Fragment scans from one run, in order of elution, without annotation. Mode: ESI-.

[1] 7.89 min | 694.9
[126.9:46 / 301.2:18 / 613.0:21 / 692.9:34 / 694.9:100]

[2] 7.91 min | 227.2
[227.2:100]

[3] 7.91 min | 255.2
[255.2:100]

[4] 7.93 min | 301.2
[301.2:100]

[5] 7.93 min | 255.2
[206.9:26 / 255.2:100]

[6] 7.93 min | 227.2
[126.9:64 / 227.2:100]

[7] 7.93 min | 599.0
[126.9:100 / 235.1:36 / 253.1:32 / 526.1:31 / 527.1:39 / 563.0:36 / 565.0:45 / 597.0:64 / 599.0:91]

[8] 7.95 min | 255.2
[255.2:100]

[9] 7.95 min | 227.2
[156.2:5 / 227.2:100]

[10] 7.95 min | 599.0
[126.9:100 / 527.1:27 / 563.1:49 / 564.1:32 / 565.0:39 / 597.0:36 / 599.0:52]

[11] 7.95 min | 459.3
[126.9:21 / 303.2:17 / 459.3:100]

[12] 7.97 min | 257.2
[211.2:100]

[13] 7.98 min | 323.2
[126.9:100]

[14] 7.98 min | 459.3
[126.9:53 / 459.3:100]

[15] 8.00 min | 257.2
[256.2:100]

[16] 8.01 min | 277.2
[270.4:10 / 277.2:100]

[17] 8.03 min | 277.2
[277.2:100]

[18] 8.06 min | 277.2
[277.2:100]

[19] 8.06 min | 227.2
[209.2:3 / 227.2:100 / 227.2:1]

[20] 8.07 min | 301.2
[121.1:17 / 135.1:24 / 163.1:14 / 177.1:23 / 180.1:13 / 181.1:13 / 182.8:11 / 189.1:14 / 217.1:13 / 229.2:18 / 231.1:11 / 255.2:14 / 255.2:13 / 255.2:11 / 257.2:28 / 301.2:100]

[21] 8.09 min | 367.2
[101.0:31 / 126.9:37 / 129.0:100 / 203.1:12 / 306.2:16]

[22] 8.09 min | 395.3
[255.2:43 / 335.2:49 / 345.2:100 / 363.3:52]

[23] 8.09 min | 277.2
[101.1:5 / 127.1:3 / 234.2:3 / 259.2:4 / 277.2:100]

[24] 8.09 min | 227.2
[126.9:1 / 190.4:1 / 209.2:1 / 227.2:100]

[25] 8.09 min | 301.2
[121.1:41 / 135.1:86 / 141.1:36 / 167.1:34 / 175.2:48 / 223.2:37 / 228.2:43 / 229.2:83 / 255.2:71 / 257.2:51 / 283.2:34 / 301.2:100]

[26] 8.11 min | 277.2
[123.5:4 / 205.2:8 / 233.2:5 / 275.2:7 / 277.2:100]

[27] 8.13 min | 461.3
[255.2:37 / 256.2:12 / 461.3:100]

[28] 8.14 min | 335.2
[198.1:100]

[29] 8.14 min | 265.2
[265.2:100]

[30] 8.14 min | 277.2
[114.1:6 / 135.1:8 / 277.2:100]

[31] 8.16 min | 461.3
[135.1:9 / 255.2:11 / 358.2:10 / 461.3:100]

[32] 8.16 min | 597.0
[101.0:8 / 126.9:13 / 525.1:14 / 559.0:15 / 561.0:32 / 562.0:11 / 563.0:9 / 595.0:16 / 597.0:100]

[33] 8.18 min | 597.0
[126.9:5 / 360.1:3 / 523.1:4 / 525.1:8 / 527.1:5 / 559.0:14 / 560.0:5 / 561.0:23 / 562.0:5 / 563.0:9 / 595.0:13 / 597.0:100]

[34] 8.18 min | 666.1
[126.9:11 / 666.1:100]

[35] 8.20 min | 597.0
[126.9:7 / 487.1:8 / 489.1:6 / 523.1:5 / 523.1:5 / 524.1:11 / 525.1:5 / 533.4:5 / 559.0:14 / 560.0:7 / 561.0:27 / 562.0:5 / 563.0:12 / 595.0:24 / 597.0:100 / 597.1:5]

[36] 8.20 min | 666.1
[126.9:10 / 664.1:7 / 666.1:100]

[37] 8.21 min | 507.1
[126.9:100 / 255.2:13]

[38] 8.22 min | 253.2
[253.2:100]

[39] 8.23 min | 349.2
[253.2:44 / 349.2:100]

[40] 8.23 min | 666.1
[664.1:22 / 666.1:100]

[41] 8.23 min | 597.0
[126.9:13 / 489.1:13 / 524.1:11 / 525.1:16 / 559.0:18 / 561.0:29 / 563.0:13 / 595.0:12 / 597.0:100]

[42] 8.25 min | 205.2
[121.6:2 / 205.2:100]

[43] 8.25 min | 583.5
[253.2:100 / 254.2:17]

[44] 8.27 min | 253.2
[253.2:100]

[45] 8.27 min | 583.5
[253.2:100 / 254.2:15]

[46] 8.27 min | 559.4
[227.2:7 / 253.2:100 / 254.2:8]

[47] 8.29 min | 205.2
[189.1:1 / 205.2:100]

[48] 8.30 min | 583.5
[253.2:100 / 254.2:17]

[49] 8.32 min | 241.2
[241.2:100]

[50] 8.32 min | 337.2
[101.1:100 / 153.1:70 / 192.2:70 / 235.1:70 / 253.2:83 / 273.2:89]

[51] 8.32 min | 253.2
[235.2:1 / 253.2:1 / 253.2:100]

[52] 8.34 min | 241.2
[113.0:13 / 241.2:100]

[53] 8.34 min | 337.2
[209.2:100 / 253.2:74]

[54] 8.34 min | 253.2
[253.2:100 / 254.2:19 / 255.2:1]

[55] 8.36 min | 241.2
[241.2:100]

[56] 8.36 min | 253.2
[183.1:1 / 235.2:1 / 253.2:100]

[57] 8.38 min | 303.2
[242.2:27 / 289.2:13 / 301.2:14 / 303.2:100]

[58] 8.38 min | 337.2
[100.1:28 / 207.1:100 / 209.2:67 / 253.2:45 / 273.2:34]

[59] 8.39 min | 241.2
[241.2:100]

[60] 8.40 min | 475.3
[269.2:10 / 475.3:100]

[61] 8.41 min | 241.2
[224.1:8 / 241.2:100]

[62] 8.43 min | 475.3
[372.1:12 / 475.3:100 / 475.4:16]

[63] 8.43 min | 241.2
[159.0:15 / 234.4:12 / 241.2:100]

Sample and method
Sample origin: Asparagopsis taxiformis
Acquired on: Bruker timsTOF
Sample: time: Winter; sampling year: 2023; material: gametophyte thalli; chromatography: Reversed phase; Phenomenex Kinetex C18 (50 x 2.1mm,1.7um); site: Bat galim
Dataset: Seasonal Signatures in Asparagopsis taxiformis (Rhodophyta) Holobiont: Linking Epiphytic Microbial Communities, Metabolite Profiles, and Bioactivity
